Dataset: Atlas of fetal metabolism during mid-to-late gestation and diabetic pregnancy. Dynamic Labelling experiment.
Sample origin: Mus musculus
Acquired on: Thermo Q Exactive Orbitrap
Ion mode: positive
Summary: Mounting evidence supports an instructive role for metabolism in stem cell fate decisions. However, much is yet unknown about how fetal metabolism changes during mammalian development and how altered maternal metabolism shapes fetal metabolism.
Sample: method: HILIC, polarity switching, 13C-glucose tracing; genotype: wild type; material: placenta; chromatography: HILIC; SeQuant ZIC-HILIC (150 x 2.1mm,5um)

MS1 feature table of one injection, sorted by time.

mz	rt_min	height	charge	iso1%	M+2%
169.0967	11.78	3.0e3	-	-	-
265.9173	11.78	2.8e3	-	-	-
157.0797	11.78	2.3e3	-	-	-
224.1268	11.78	2.1e3	-	-	-
250.8908	11.83	1.1e4	-	-	-
244.9317	11.83	1.1e4	-	-	-
184.8884	11.83	8.4e3	-	-	-
202.9330	11.83	4.7e3	-	-	-
406.2010	11.83	4.2e3	-	-	-
224.8803	11.83	4.1e3	-	-	-
243.9356	11.83	2.8e3	-	-	-
168.9455	11.89	3.0e4	-	-	-
252.0242	11.89	1.0e4	-	-	-
317.9957	11.89	5.4e3	-	-	-
382.8750	11.95	4.9e3	-	-	-
366.8720	11.95	4.2e3	-	-	-
124.1119	11.95	3.3e3	-	-	-
360.8626	11.95	3.2e3	-	-	-
88.1124	12.01	1.9e4	-	-	-
296.0504	12.06	8.7e3	-	-	-
388.2520	12.06	3.1e3	-	-	-
232.1646	12.06	3.0e3	-	-	-
262.1426	12.06	2.7e3	-	-	-
128.9582	12.06	2.3e3	-	-	-
136.1117	12.06	2.3e3	-	-	-
487.2112	12.12	3.3e4	1	21	-
509.1931	12.12	9.8e3	-	-	-
256.0579	12.12	3.8e3	-	-	-
446.8426	12.12	3.7e3	-	-	-
376.0160	12.12	3.3e3	-	-	-
402.0138	12.12	3.1e3	-	-	-
423.9589	12.12	2.9e3	-	-	-
617.9448	12.12	2.7e3	-	-	-
114.1277	12.12	2.2e3	-	-	-
325.1591	12.18	9.1e4	1	13	-
144.1015	12.18	8.5e4	1	7	-
143.0392	12.18	6.0e4	-	-	-
347.1410	12.18	3.0e4	1	14	-
166.9745	12.18	1.7e4	-	-	-
369.1226	12.18	9.6e3	-	-	-
138.0545	12.18	6.7e3	-	-	-
357.9879	12.18	4.2e3	-	-	-
391.1043	12.18	3.8e3	-	-	-
422.8647	12.18	3.7e3	-	-	-
404.8570	12.18	3.6e3	-	-	-
240.9174	12.18	3.2e3	-	-	-
531.1743	12.18	3.1e3	-	-	-
229.1985	12.18	2.5e3	-	-	-
129.9566	12.24	4.8e3	-	-	-
163.1073	12.24	3.7e3	-	-	-
318.8988	12.24	3.6e3	-	-	-
212.1139	12.24	3.4e3	-	-	-
215.1019	12.24	3.1e3	-	-	-
362.8960	12.24	2.9e3	-	-	-
406.2205	12.24	2.6e3	-	-	-
177.1270	12.24	2.6e3	-	-	-
183.1098	12.29	3.5e4	-	-	-
205.0917	12.29	2.5e4	-	-	-
372.2145	12.29	2.4e4	1	18	-
98.0966	12.29	1.5e4	-	-	-
116.1069	12.29	1.3e4	-	-	-
245.0837	12.29	9.9e3	-	-	-
162.1251	12.29	8.2e3	-	-	-
143.1175	12.29	7.3e3	-	-	-
212.1637	12.29	3.2e3	-	-	-
87.0443	12.29	2.7e3	-	-	-
158.0961	12.35	3.3e3	-	-	-
424.8597	12.35	3.2e3	-	-	-
185.1168	12.35	3.2e3	-	-	-
219.9822	12.35	3.2e3	-	-	-
144.0426	12.35	3.1e3	-	-	-
993.5001	12.35	3.0e3	-	-	-
78.9561	12.35	2.8e3	-	-	-
354.2087	12.35	2.8e3	-	-	-
374.9018	12.41	1.6e4	-	-	-
140.9587	12.41	5.6e3	-	-	-
292.8749	12.41	5.0e3	-	-	-
322.9089	12.41	4.9e3	-	-	-
145.1331	12.41	4.1e3	-	-	-
375.9356	12.41	4.1e3	-	-	-
76.0761	12.41	3.8e3	-	-	-
180.9635	12.41	3.2e3	-	-	-
72.0449	12.41	2.8e3	-	-	-
316.1868	12.47	3.8e3	-	-	-
452.8786	12.47	3.8e3	-	-	-
218.1492	12.47	3.1e3	-	-	-
292.0341	12.47	2.9e3	-	-	-
187.0960	12.47	2.8e3	-	-	-
72.0813	12.52	3.6e4	-	-	-
297.9590	12.52	5.9e3	-	-	-
113.1090	12.52	5.7e3	-	-	-
318.9374	12.52	5.5e3	-	-	-
218.9356	12.52	5.3e3	-	-	-
202.0679	12.52	4.8e3	-	-	-
300.8837	12.52	4.5e3	-	-	-
351.9358	12.52	4.1e3	-	-	-
172.1690	12.52	2.6e3	-	-	-
117.1021	12.58	2.3e4	-	-	-
103.0867	12.58	6.3e3	-	-	-
438.8396	12.58	4.9e3	-	-	-
